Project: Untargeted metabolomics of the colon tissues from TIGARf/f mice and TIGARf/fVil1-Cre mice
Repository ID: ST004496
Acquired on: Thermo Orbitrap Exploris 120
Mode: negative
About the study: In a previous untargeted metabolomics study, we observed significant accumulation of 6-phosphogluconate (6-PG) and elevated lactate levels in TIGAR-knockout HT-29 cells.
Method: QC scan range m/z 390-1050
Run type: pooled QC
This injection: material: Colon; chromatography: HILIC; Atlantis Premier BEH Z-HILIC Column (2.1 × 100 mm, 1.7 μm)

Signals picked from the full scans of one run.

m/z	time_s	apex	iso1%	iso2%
410.987	452	2.3e5	-	-
574.994	453	1.8e5	-	-
390.000	456	8.0e4	-	-
696.989	456	6.0e4	-	-
492.990	459	1.2e5	-	-
614.986	461	6.8e4	-	-
577.968	470	1.1e5	-	-
659.972	471	1.0e5	-	-
495.965	478	7.3e4	-	-
413.961	490	9.7e4	-	-
392.975	497	6.0e4	-	-
580.943	502	6.5e4	-	-
478.974	554	7.1e4	-	-
401.898	567	1.3e5	-	-
486.876	567	6.9e4	-	-
571.853	569	6.5e4	-	-
